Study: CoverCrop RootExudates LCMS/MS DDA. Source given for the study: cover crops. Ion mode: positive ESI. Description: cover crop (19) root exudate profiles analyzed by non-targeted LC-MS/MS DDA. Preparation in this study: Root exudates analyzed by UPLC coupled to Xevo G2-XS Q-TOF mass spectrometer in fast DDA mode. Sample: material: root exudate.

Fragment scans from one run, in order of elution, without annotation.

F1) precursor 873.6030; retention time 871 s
Short (<10%) at m/z 455.083, 516.019, 530.581, 552.422, 656.012, 704.004, 704.976, 754.807, 810.593, 832.627, 857.062, 858.232, 865.068.
Tall (>30%) at m/z 873.602.

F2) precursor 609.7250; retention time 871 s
Tall (>30%) at m/z 82.945, 115.085, 123.123, 259.127, 283.010, 328.223, 349.286, 356.060, 430.162, 528.957, 565.525, 569.375, 591.586, 591.990.

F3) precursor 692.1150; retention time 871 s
Tall (>30%) at m/z 168.062, 231.201, 309.140, 349.310, 435.279, 501.245, 556.468, 591.227, 592.591, 648.495, 650.963, 663.452.

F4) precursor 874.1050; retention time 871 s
Short (<10%) at m/z 124.089, 175.131, 231.173, 319.256, 593.621, 619.898, 620.823, 759.618, 809.465.
Tall (>30%) at m/z 874.118.

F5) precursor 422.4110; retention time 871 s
Short (<10%) at m/z 88.024, 89.061, 135.001, 172.162, 175.033, 185.022, 299.241, 377.224, 377.273.
Medium (10-30%) at m/z 103.990, 133.091, 340.345.
Tall (>30%) at m/z 340.361, 341.362.

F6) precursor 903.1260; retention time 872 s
Short (<10%) at m/z 189.096, 272.177, 629.164, 630.007, 702.013, 702.535, 804.605, 873.617, 887.565.
Medium (10-30%) at m/z 804.533, 874.598.
Tall (>30%) at m/z 903.130.

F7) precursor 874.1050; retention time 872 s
Short (<10%) at m/z 143.089, 217.143, 475.326, 515.229, 534.026, 596.462, 629.553, 630.244, 646.206, 786.999, 810.791, 833.614, 852.589.
Tall (>30%) at m/z 874.101.

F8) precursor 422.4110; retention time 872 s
Short (<10%) at m/z 172.176, 173.018, 194.189, 242.252, 341.363, 341.375, 379.134, 381.029, 394.210.
Tall (>30%) at m/z 340.352, 340.367.

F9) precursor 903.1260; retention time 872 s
Short (<10%) at m/z 237.843, 499.732, 573.138, 588.439, 605.271, 623.412, 624.793, 648.282, 844.740, 874.568, 876.588, 883.889, 886.152.
Tall (>30%) at m/z 903.131.

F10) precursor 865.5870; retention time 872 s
Short (<10%) at m/z 508.980.
Medium (10-30%) at m/z 210.045, 362.299, 700.672, 771.083, 773.936, 777.621, 821.491.
Tall (>30%) at m/z 860.954, 865.578.

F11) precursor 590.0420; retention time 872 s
Tall (>30%) at m/z 88.076, 231.099, 242.943, 433.250, 527.394, 572.406, 580.050.

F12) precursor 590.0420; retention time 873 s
Tall (>30%) at m/z 123.115, 242.875, 283.181, 318.105, 496.837, 549.356, 588.238.

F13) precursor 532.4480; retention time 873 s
Medium (10-30%) at m/z 165.090, 277.924, 294.096, 455.431, 487.348, 509.140.
Tall (>30%) at m/z 532.456.

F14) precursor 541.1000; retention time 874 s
Tall (>30%) at m/z 142.951, 177.116, 221.139, 245.080, 310.242, 317.162, 359.081, 419.034, 531.956.

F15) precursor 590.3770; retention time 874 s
Tall (>30%) at m/z 188.104, 275.024, 293.175, 317.179, 335.862, 371.283, 449.307.

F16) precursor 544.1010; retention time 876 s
Medium (10-30%) at m/z 257.150, 285.061, 363.266, 447.900, 462.961.
Tall (>30%) at m/z 127.079, 223.877, 462.314, 466.444.

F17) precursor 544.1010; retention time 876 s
Tall (>30%) at m/z 163.151, 174.014, 293.997, 345.138, 384.174, 484.414, 504.290.

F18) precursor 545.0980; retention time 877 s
Tall (>30%) at m/z 335.897, 398.252, 413.164, 454.279.

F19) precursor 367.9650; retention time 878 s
Short (<10%) at m/z 327.981.
Medium (10-30%) at m/z 327.966.
Tall (>30%) at m/z 326.966.

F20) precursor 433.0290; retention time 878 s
Short (<10%) at m/z 283.813, 327.983, 331.381, 398.993, 401.019.
Medium (10-30%) at m/z 73.044, 73.050, 326.986, 327.956, 415.021, 416.039.
Tall (>30%) at m/z 326.966, 327.966, 415.039.

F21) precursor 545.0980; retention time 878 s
Tall (>30%) at m/z 210.186, 270.916, 444.320, 500.287.

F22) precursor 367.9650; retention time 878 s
Medium (10-30%) at m/z 327.975.
Tall (>30%) at m/z 326.968.

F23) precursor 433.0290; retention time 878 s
Short (<10%) at m/z 241.211, 344.021, 401.024, 415.055, 416.039.
Medium (10-30%) at m/z 73.047, 328.959, 343.025, 399.006, 400.983.
Tall (>30%) at m/z 326.963, 326.980, 327.970, 415.035.

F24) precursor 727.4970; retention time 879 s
Short (<10%) at m/z 185.114, 215.115, 283.184, 305.228, 351.139, 371.193, 374.314, 375.304, 666.587.
Medium (10-30%) at m/z 113.051, 614.765, 686.434.
Tall (>30%) at m/z 262.181, 727.505.

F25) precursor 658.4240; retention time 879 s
Tall (>30%) at m/z 377.051, 575.050, 575.414, 576.969, 613.323, 620.599.

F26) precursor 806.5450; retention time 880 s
Tall (>30%) at m/z 135.045, 175.136, 497.321, 507.232, 536.448, 577.000, 621.280, 625.480, 768.645, 789.813.

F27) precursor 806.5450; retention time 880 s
Short (<10%) at m/z 159.142, 541.061, 594.386, 678.334, 732.462, 792.475.
Medium (10-30%) at m/z 770.580.
Tall (>30%) at m/z 806.551.

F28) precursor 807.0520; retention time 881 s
Short (<10%) at m/z 158.987, 495.528, 501.337, 542.123, 570.140, 609.413, 654.074, 677.283, 698.893.
Medium (10-30%) at m/z 320.246, 325.152, 626.412, 631.238.
Tall (>30%) at m/z 807.052.

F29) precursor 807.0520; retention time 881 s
Short (<10%) at m/z 83.090, 317.204, 724.952, 804.580.
Medium (10-30%) at m/z 175.139, 476.352, 793.284.
Tall (>30%) at m/z 807.053.

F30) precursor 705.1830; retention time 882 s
Short (<10%) at m/z 122.092, 203.176, 351.106, 385.941, 408.954, 463.293, 499.023, 540.357, 553.809, 618.492, 670.500, 702.352.
Tall (>30%) at m/z 705.188.

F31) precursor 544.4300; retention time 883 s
Medium (10-30%) at m/z 544.448, 544.534.
Tall (>30%) at m/z 544.473.

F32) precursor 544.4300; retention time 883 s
Medium (10-30%) at m/z 144.846, 233.027, 247.203, 304.130, 342.059, 349.182, 389.226, 541.179.
Tall (>30%) at m/z 403.115, 426.302.

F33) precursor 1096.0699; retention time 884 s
Short (<10%) at m/z 115.075, 174.129, 559.417, 565.832, 625.412, 793.388, 824.102, 908.357.
Medium (10-30%) at m/z 561.508, 743.025.
Tall (>30%) at m/z 559.506, 559.526, 560.528.

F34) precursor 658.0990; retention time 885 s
Tall (>30%) at m/z 89.060, 133.082, 165.921, 303.104, 404.063, 416.974, 453.807, 459.269, 460.265, 575.957.

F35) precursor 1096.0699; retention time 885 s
Tall (>30%) at m/z 559.521, 560.518.

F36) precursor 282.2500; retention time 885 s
Tall (>30%) at m/z 125.096, 134.092, 134.100, 150.058, 158.043, 203.057, 224.063, 240.271.

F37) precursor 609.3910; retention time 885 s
Tall (>30%) at m/z 268.253, 279.159, 287.163, 299.299, 353.217, 354.153, 359.320, 387.113, 406.240, 407.319, 429.282, 541.347, 563.569, 569.380.

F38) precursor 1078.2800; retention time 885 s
Short (<10%) at m/z 357.061, 430.082, 445.121, 448.120, 506.091, 521.425, 728.524, 745.901, 783.285, 868.583, 1038.934.
Tall (>30%) at m/z 1078.288.

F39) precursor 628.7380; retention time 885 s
Tall (>30%) at m/z 133.083, 177.110, 260.062, 327.291, 371.170, 500.192, 587.551, 589.215.

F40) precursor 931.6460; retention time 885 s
Tall (>30%) at m/z 463.113, 628.415, 744.635, 762.009, 773.636, 788.460, 789.617, 887.573, 903.613.

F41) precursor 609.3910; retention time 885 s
Tall (>30%) at m/z 74.096, 336.189, 347.139, 355.074, 380.912, 390.258, 409.272, 414.027, 462.370, 519.526, 570.888, 582.857, 587.419, 591.369.

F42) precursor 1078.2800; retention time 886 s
Short (<10%) at m/z 153.046, 448.105, 473.298, 522.131, 527.810, 542.156, 562.082, 593.263, 604.742, 675.620, 983.880, 987.105, 1065.297.
Tall (>30%) at m/z 1078.268.

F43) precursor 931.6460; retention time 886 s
Short (<10%) at m/z 331.911, 571.617, 787.143, 795.535.
Tall (>30%) at m/z 931.637.

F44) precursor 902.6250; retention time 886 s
Short (<10%) at m/z 211.105, 391.267, 518.013, 579.078, 591.008, 617.362, 643.487, 725.563, 731.972, 746.168, 749.986, 767.225, 815.319.
Tall (>30%) at m/z 902.621.

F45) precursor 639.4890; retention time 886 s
Tall (>30%) at m/z 133.102, 135.082, 183.011, 223.081, 231.101, 299.041, 413.160, 447.302, 467.047.

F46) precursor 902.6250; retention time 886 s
Short (<10%) at m/z 206.120, 291.175, 642.179, 662.450, 679.460, 697.833, 750.370, 842.839, 875.002.
Tall (>30%) at m/z 902.625.

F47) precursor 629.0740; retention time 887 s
Short (<10%) at m/z 163.036, 229.152, 234.958, 237.112, 375.112, 416.260, 446.288.
Medium (10-30%) at m/z 228.171.
Tall (>30%) at m/z 629.079.

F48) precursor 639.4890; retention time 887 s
Tall (>30%) at m/z 153.166, 233.171, 311.293, 339.025, 404.958, 434.962.

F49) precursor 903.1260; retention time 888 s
Short (<10%) at m/z 264.094, 385.314, 419.983, 432.990, 436.271, 487.241, 584.085, 598.207, 646.507, 703.579, 705.535, 787.549, 876.623.
Tall (>30%) at m/z 903.124.

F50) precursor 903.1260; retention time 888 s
Short (<10%) at m/z 252.981, 393.154, 433.944, 447.298, 488.348, 557.100, 661.328, 716.091, 735.404, 751.482, 775.986, 841.912, 863.992.
Tall (>30%) at m/z 903.123.

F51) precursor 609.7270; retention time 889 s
Tall (>30%) at m/z 74.099, 249.146, 314.175, 350.210, 541.416.

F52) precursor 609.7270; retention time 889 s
Tall (>30%) at m/z 119.954, 192.942, 219.062, 229.011, 239.114, 303.203, 357.148, 389.214, 411.097, 430.359, 456.234, 515.257, 538.443, 583.348.

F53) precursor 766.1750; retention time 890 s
Short (<10%) at m/z 240.064, 464.316, 582.413, 597.252, 598.334, 599.973, 605.378, 625.326, 703.498, 708.481, 719.451, 726.586, 739.160.
Tall (>30%) at m/z 766.179.

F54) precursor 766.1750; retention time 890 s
Short (<10%) at m/z 335.241, 373.265, 436.946, 439.332, 528.137, 597.885, 629.746, 684.961, 693.416, 703.507.
Tall (>30%) at m/z 766.168.

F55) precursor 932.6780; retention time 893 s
Medium (10-30%) at m/z 186.115, 487.108, 491.362, 577.733, 635.550, 739.029, 739.142, 740.805, 806.966, 869.978, 896.100, 901.599.
Tall (>30%) at m/z 605.479, 719.042.

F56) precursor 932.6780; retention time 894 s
Tall (>30%) at m/z 231.158, 358.259, 361.206, 415.200, 520.278, 640.745, 762.973, 778.551, 833.257, 859.427, 884.924, 920.933, 928.573.

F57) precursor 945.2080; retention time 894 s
Tall (>30%) at m/z 277.925, 324.163, 436.723, 563.097, 629.434, 634.284, 683.006, 863.892, 881.426.

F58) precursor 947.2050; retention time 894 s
Short (<10%) at m/z 366.082, 463.729, 505.323, 607.423, 647.192, 708.974, 903.853, 932.149.
Tall (>30%) at m/z 947.196.

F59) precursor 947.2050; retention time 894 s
Short (<10%) at m/z 626.449, 673.278, 822.904, 826.652, 869.602, 907.338.
Tall (>30%) at m/z 947.206.

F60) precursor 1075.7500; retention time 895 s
Tall (>30%) at m/z 225.069, 337.253, 371.104, 534.871, 549.391, 616.947, 689.824.

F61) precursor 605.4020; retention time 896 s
Medium (10-30%) at m/z 219.067, 231.106, 266.875, 412.916, 531.354.
Tall (>30%) at m/z 605.394.

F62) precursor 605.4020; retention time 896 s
Tall (>30%) at m/z 208.106, 232.986, 295.051, 354.355, 485.248, 502.130, 549.355, 560.415.

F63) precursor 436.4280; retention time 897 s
Medium (10-30%) at m/z 177.108, 183.022, 233.070, 284.301, 354.351.
Tall (>30%) at m/z 354.379, 355.382.

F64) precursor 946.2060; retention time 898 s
Medium (10-30%) at m/z 453.892, 505.267, 563.245, 833.569, 929.361.
Tall (>30%) at m/z 309.140, 642.011, 695.061, 864.917, 946.194.

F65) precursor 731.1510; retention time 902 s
Short (<10%) at m/z 265.016, 376.955, 398.089, 417.242, 586.486, 599.228, 643.321.
Tall (>30%) at m/z 731.156.

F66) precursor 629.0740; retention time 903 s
Tall (>30%) at m/z 115.962, 139.072, 383.365, 413.080, 463.875, 483.389, 589.455, 605.713, 610.321, 616.996, 620.159.

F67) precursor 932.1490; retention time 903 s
Short (<10%) at m/z 291.220, 313.036, 449.316, 459.254, 548.409, 682.443, 847.576, 868.231, 869.566.
Tall (>30%) at m/z 932.135.

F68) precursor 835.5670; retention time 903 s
Short (<10%) at m/z 541.833, 615.215, 637.065, 735.012, 800.253.
Medium (10-30%) at m/z 544.024, 625.461, 817.535.
Tall (>30%) at m/z 835.565.

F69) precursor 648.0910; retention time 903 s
Short (<10%) at m/z 107.966, 269.227, 269.247.
Medium (10-30%) at m/z 177.089, 308.968, 353.054, 370.048, 390.970.
Tall (>30%) at m/z 648.101.

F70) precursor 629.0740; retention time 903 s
Tall (>30%) at m/z 226.216, 242.948, 338.150, 375.098, 425.188, 457.033, 470.320, 494.389, 505.330, 529.143, 602.297, 604.386, 613.403.

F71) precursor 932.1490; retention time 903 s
Short (<10%) at m/z 117.095, 500.406, 547.879, 596.825, 606.957, 633.946, 774.475.
Tall (>30%) at m/z 932.142.

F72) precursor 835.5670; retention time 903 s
Short (<10%) at m/z 584.341, 629.414, 659.436, 813.531.
Medium (10-30%) at m/z 375.030, 654.023.
Tall (>30%) at m/z 835.574.

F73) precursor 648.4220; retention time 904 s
Tall (>30%) at m/z 227.210, 313.151, 335.156, 402.780, 417.164, 567.435, 637.294.

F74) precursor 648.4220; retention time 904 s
Tall (>30%) at m/z 173.057, 242.226, 256.244, 326.236, 453.277, 479.930, 606.391, 622.412, 629.093.

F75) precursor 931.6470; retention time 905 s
Short (<10%) at m/z 117.087, 269.001, 564.910, 585.710, 610.691, 615.056, 652.857, 677.447, 704.404, 759.625, 787.813, 917.139.
Tall (>30%) at m/z 931.645.

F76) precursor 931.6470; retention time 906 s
Short (<10%) at m/z 240.917, 554.063, 616.388, 649.106, 687.453, 702.248, 806.993, 830.327, 830.537, 853.608, 896.010, 924.284.
Tall (>30%) at m/z 931.643.

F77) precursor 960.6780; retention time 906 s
Short (<10%) at m/z 599.443, 953.063.
Medium (10-30%) at m/z 632.046.
Tall (>30%) at m/z 960.675.

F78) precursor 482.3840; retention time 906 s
Short (<10%) at m/z 89.055, 100.119, 133.082, 171.003, 237.186, 269.153, 357.136, 385.155.
Medium (10-30%) at m/z 133.087, 239.150, 366.310, 442.303.
Tall (>30%) at m/z 441.299.

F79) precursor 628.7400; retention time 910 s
Medium (10-30%) at m/z 205.161, 268.127, 348.173.
Tall (>30%) at m/z 541.546.

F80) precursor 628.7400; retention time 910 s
Tall (>30%) at m/z 133.084, 164.064, 246.051, 295.223, 353.932, 380.236, 396.468, 410.279, 415.254, 458.072, 481.205, 483.252, 496.335.

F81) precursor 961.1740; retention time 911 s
Medium (10-30%) at m/z 531.569, 609.896, 649.432, 729.104, 782.760, 896.457, 918.961, 944.004.
Tall (>30%) at m/z 329.145, 891.083, 961.186.

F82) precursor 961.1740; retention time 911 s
Short (<10%) at m/z 215.109, 408.193, 531.236, 568.042, 672.421, 687.572, 698.993, 728.634, 877.254, 933.479, 953.093.
Tall (>30%) at m/z 961.170.

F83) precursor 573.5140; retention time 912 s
Medium (10-30%) at m/z 453.327.
Tall (>30%) at m/z 533.463, 534.450.

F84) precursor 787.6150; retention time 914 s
Short (<10%) at m/z 245.169, 277.094, 377.106, 447.872, 615.528, 640.388, 661.540, 683.495, 703.535, 728.948.
Medium (10-30%) at m/z 712.482.
Tall (>30%) at m/z 787.624.

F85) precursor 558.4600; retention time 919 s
Tall (>30%) at m/z 219.160, 282.220, 293.162, 422.977, 453.254, 515.295.

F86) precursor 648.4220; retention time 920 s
Medium (10-30%) at m/z 263.105, 349.259, 465.896, 489.409, 514.952, 524.810, 583.047.
Tall (>30%) at m/z 154.066, 239.172, 549.776, 567.740, 586.979, 607.320, 636.533.

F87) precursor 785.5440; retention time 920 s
Short (<10%) at m/z 101.100, 124.079, 634.325, 650.927, 702.269, 744.463, 748.046.
Tall (>30%) at m/z 785.549.

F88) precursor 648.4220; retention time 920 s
Tall (>30%) at m/z 242.077, 250.071, 305.218, 347.132, 372.222, 392.127, 437.987, 453.481, 529.327, 531.428, 541.130, 592.748, 643.160.

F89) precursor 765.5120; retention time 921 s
Medium (10-30%) at m/z 453.030, 653.140.
Tall (>30%) at m/z 406.017, 546.205, 681.478, 724.728, 729.625, 765.515.

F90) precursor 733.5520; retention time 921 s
Medium (10-30%) at m/z 352.952, 412.691, 507.142, 529.936, 547.490, 705.495.
Tall (>30%) at m/z 733.548.

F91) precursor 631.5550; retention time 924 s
Tall (>30%) at m/z 293.133, 337.233, 349.101, 508.944, 603.311, 616.398.
